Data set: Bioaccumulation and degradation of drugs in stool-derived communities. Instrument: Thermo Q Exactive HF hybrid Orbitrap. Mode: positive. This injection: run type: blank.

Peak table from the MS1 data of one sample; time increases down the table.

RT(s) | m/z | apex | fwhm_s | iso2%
214 | 142.0500 | 5.0e4 | 12 | -
214 | 140.1071 | 4.6e4 | 10 | -
214 | 149.0711 | 4.4e4 | 18 | -
214 | 98.0968 | 3.6e4 | 5 | -
214 | 123.1000 | 3.6e4 | 10 | -
215 | 181.1628 | 1.4e5 | 40 | -
215 | 197.1665 | 4.0e4 | 3 | -
215 | 137.1074 | 5.0e4 | 19 | -
215 | 74.0242 | 4.9e4 | 29 | -
215 | 221.1536 | 4.5e4 | 8 | -
215 | 213.0772 | 4.2e4 | 7 | -
215 | 363.1720 | 3.6e4 | 5 | -
215 | 339.9040 | 2.9e4 | 4 | -
215 | 236.9570 | 4.4e4 | 12 | -
215 | 79.0345 | 2.5e4 | 3 | -
216 | 97.9691 | 1.7e5 | 43 | -
216 | 174.0550 | 4.1e4 | 12 | -
216 | 165.1023 | 3.8e4 | 5 | -
216 | 169.0608 | 3.7e4 | 4 | -
216 | 159.1210 | 3.4e4 | 4 | -
216 | 113.1076 | 5.4e4 | 2 | -
216 | 153.0911 | 4.6e4 | 3 | -
216 | 462.1467 | 4.5e4 | 20 | -
216 | 215.1393 | 4.0e4 | 7 | -
216 | 165.0911 | 3.9e4 | 3 | -
216 | 432.2385 | 3.4e4 | 5 | -
216 | 223.0967 | 3.3e4 | 3 | -
216 | 127.0503 | 3.3e4 | 2 | -
217 | 177.0548 | 5.6e4 | 11 | -
217 | 124.0970 | 4.2e4 | 2 | -
217 | 160.0970 | 4.0e4 | 6 | -
217 | 150.0914 | 2.4e4 | 5 | -
217 | 175.1078 | 3.2e4 | 2 | -
217 | 86.0605 | 7.4e5 | 2 | -
217 | 708.5112 | 6.4e4 | 5 | -
217 | 108.0739 | 5.2e4 | 25 | -
217 | 113.0600 | 4.5e4 | 10 | -
217 | 115.1232 | 4.3e4 | 3 | -
217 | 245.1864 | 3.9e4 | 3 | -
217 | 220.9345 | 3.6e4 | 5 | -
217 | 211.0619 | 3.5e4 | 3 | -
217 | 208.1908 | 3.4e4 | 3 | -
217 | 207.9308 | 3.2e4 | 3 | -
218 | 537.5357 | 5.3e5 | 7 | 7
218 | 680.4807 | 3.3e5 | 8 | 13
218 | 663.4539 | 1.9e5 | 6 | -
218 | 167.1180 | 6.1e4 | 8 | -
218 | 335.1254 | 4.0e4 | 10 | -
218 | 175.0866 | 3.6e4 | 7 | -
218 | 211.1077 | 3.2e4 | 3 | -
218 | 122.0603 | 2.4e4 | 3 | -
219 | 132.0965 | 1.3e5 | 6 | -
219 | 82.0656 | 5.0e4 | 7 | -
219 | 107.0494 | 4.0e4 | 7 | -
219 | 185.1286 | 3.8e4 | 7 | -
219 | 104.1073 | 3.2e4 | 4 | -
219 | 77.0395 | 1.5e5 | 3 | -
219 | 227.1389 | 4.3e4 | 4 | -
219 | 388.3421 | 4.1e4 | 3 | -
219 | 212.1648 | 4.0e4 | 7 | -
219 | 111.9686 | 3.6e4 | 2 | -
219 | 304.9131 | 3.4e4 | 7 | -
220 | 268.1042 | 5.5e4 | 18 | -
220 | 236.1128 | 4.6e4 | 5 | -
220 | 232.0268 | 3.7e4 | 5 | -
220 | 152.0819 | 3.5e4 | 3 | -
220 | 125.0822 | 3.1e4 | 3 | -
220 | 109.1015 | 3.0e4 | 5 | -
220 | 91.0546 | 1.2e5 | 4 | -
220 | 685.4352 | 6.6e4 | 7 | -
220 | 197.1674 | 6.3e4 | 4 | -
220 | 164.9302 | 4.8e4 | 12 | -
220 | 330.0090 | 4.6e4 | 6 | -
220 | 152.1281 | 4.3e4 | 4 | -
220 | 210.1701 | 3.8e4 | 4 | -
220 | 108.0811 | 3.5e4 | 5 | -
220 | 196.9421 | 3.0e4 | 3 | -
220 | 210.1854 | 3.6e4 | 7 | -
220 | 254.0090 | 3.5e4 | 5 | -
221 | 88.1125 | 7.7e5 | 2 | -
221 | 64.0163 | 2.7e5 | 21 | -
221 | 238.9074 | 3.4e4 | 2 | -
221 | 178.1226 | 2.9e4 | 3 | -
222 | 494.8120 | 1.3e5 | 21 | -
222 | 214.0701 | 7.6e4 | 2 | -
222 | 212.1032 | 5.0e4 | 5 | -
222 | 211.9406 | 3.9e4 | 4 | -
222 | 148.1122 | 3.0e4 | 4 | -
222 | 132.1309 | 7.3e4 | 6 | -
222 | 160.0970 | 3.6e4 | 5 | -
222 | 184.1332 | 3.5e4 | 5 | -
222 | 105.0435 | 3.3e4 | 3 | -
222 | 175.0865 | 3.2e4 | 2 | -
222 | 188.9785 | 2.8e4 | 5 | -
222 | 567.5737 | 4.8e4 | 5 | -
222 | 336.3109 | 4.2e4 | 5 | -
222 | 648.4623 | 3.9e4 | 5 | -
222 | 184.0032 | 3.1e4 | 3 | -
222 | 207.0878 | 2.7e4 | 5 | -
223 | 84.0812 | 6.7e5 | 7 | -
223 | 132.0962 | 1.2e5 | 6 | -
223 | 166.0909 | 3.9e4 | 5 | -
223 | 209.1538 | 3.8e4 | 9 | -
223 | 88.1125 | 7.6e5 | 3 | -
223 | 214.0702 | 9.0e4 | 3 | -
223 | 197.1675 | 5.2e4 | 3 | -
223 | 226.9751 | 3.8e4 | 3 | -
224 | 388.3425 | 4.8e4 | 4 | -
224 | 108.0811 | 4.1e4 | 4 | -
224 | 372.9785 | 3.8e4 | 2 | -
224 | 142.9590 | 3.1e4 | 5 | -
224 | 158.9489 | 4.5e4 | 12 | -
224 | 159.1575 | 4.0e4 | 5 | -
224 | 198.1491 | 2.8e4 | 4 | -
225 | 196.2218 | 7.4e4 | 5 | -
225 | 154.9670 | 3.7e4 | 7 | -
225 | 168.1386 | 3.1e4 | 2 | -
225 | 88.1125 | 7.6e5 | 1 | -
225 | 60.0578 | 4.9e4 | 3 | -
225 | 182.0813 | 1.1e5 | 14 | -
226 | 175.1078 | 3.8e4 | 5 | -
226 | 132.1115 | 3.7e4 | 2 | -
226 | 229.1994 | 3.4e4 | 3 | -
226 | 209.0923 | 3.1e4 | 4 | -
